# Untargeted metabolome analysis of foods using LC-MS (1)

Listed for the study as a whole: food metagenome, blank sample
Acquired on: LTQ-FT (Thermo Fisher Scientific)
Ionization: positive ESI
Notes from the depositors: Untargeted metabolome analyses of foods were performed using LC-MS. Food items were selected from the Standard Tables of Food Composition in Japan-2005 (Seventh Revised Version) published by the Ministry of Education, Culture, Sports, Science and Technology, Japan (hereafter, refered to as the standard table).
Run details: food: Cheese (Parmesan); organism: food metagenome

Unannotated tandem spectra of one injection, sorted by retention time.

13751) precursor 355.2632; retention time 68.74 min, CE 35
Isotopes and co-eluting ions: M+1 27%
159.0759 = 78; 199.2057 = 152; 209.1413 = 51; 213.1659 = 229; 227.1372 = 260; 241.1577 = 210; 245.1789 = 125; 255.2562 = 123; 259.2886 = 84; 261.2129 = 76; 295.2756 = 93; 309.2171 = 53; 319.2628 = 416; 337.2723 = 1000

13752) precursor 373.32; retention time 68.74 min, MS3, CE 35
191.2211 = 48; 337.3755 = 100; 355.2643 = 1000

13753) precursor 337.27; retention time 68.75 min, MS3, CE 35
172.9595 = 26; 181.0547 = 52; 197.2253 = 39; 209.0146 = 200; 225.2924 = 53; 227.2259 = 109; 239.3270 = 102; 248.9635 = 30; 255.3103 = 48; 293.2600 = 76; 295.2784 = 60; 309.2073 = 45; 319.3003 = 1000; 337.2717 = 34

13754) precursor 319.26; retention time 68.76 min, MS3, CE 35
173.2084 = 50; 194.2658 = 68; 197.1950 = 71; 209.1988 = 1000; 211.3176 = 106; 223.2345 = 113; 235.4845 = 59; 237.1606 = 192; 239.2562 = 97; 249.2472 = 64; 263.2743 = 606; 277.4802 = 197; 291.2669 = 171; 304.4210 = 90

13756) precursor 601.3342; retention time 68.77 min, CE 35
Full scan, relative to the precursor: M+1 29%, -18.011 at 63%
310.2794 = 128; 365.1407 = 163; 396.8377 = 254; 411.0944 = 197; 465.2206 = 166; 504.5949 = 185; 510.0031 = 125; 543.4631 = 132; 574.3597 = 191; 576.5175 = 137; 582.2591 = 190; 583.5427 = 590; 591.4180 = 1000; 592.9220 = 523

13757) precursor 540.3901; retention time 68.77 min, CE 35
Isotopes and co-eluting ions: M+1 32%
355.3981 = 186; 373.3327 = 351; 410.4193 = 86; 427.2589 = 129; 476.7650 = 78; 491.2518 = 104; 494.2221 = 181; 518.2227 = 112; 521.3721 = 191; 522.4466 = 1000; 523.6222 = 81; 524.5005 = 292; 530.3273 = 155; 531.6606 = 199

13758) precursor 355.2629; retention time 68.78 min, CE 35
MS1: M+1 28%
159.0882 = 79; 185.1188 = 93; 199.1160 = 161; 209.2075 = 100; 213.2133 = 230; 227.1509 = 249; 241.1465 = 244; 245.1027 = 162; 255.3084 = 153; 259.1581 = 85; 273.3185 = 129; 295.2696 = 118; 299.3193 = 74; 337.2856 = 1000

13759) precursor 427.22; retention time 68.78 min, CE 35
166.0079 = 84; 234.1303 = 203; 262.1111 = 1000; 268.1981 = 32; 296.1029 = 298; 355.4033 = 96; 372.6978 = 78; 373.3314 = 391; 374.2781 = 389; 390.1354 = 33; 390.9760 = 76; 392.0844 = 40; 409.2253 = 82

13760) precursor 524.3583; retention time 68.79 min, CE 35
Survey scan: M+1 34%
184.0336 = 136; 208.1472 = 34; 263.1391 = 59; 339.0287 = 43; 355.3373 = 143; 392.9821 = 44; 424.2611 = 93; 428.0621 = 33; 431.1537 = 43; 465.0486 = 69; 494.3644 = 39; 505.7796 = 87; 506.5241 = 1000; 507.2296 = 56

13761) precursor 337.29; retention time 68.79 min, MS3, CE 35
145.0638 = 46; 161.1059 = 56; 209.1232 = 89; 237.1602 = 75; 243.4636 = 55; 263.2418 = 63; 265.2013 = 52; 267.3677 = 45; 277.0190 = 56; 294.7447 = 62; 295.3909 = 66; 301.3101 = 52; 309.3065 = 59; 319.3383 = 1000

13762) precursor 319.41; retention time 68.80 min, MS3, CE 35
106.9756 = 39; 209.1800 = 1000; 211.2009 = 52; 218.2277 = 38; 223.0197 = 122; 235.1475 = 63; 237.2597 = 129; 251.1865 = 65; 263.1971 = 275; 277.4146 = 119; 290.8041 = 45; 291.4677 = 56; 301.4333 = 53; 304.4102 = 39

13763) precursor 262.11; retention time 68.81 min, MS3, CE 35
234.1160 = 1000
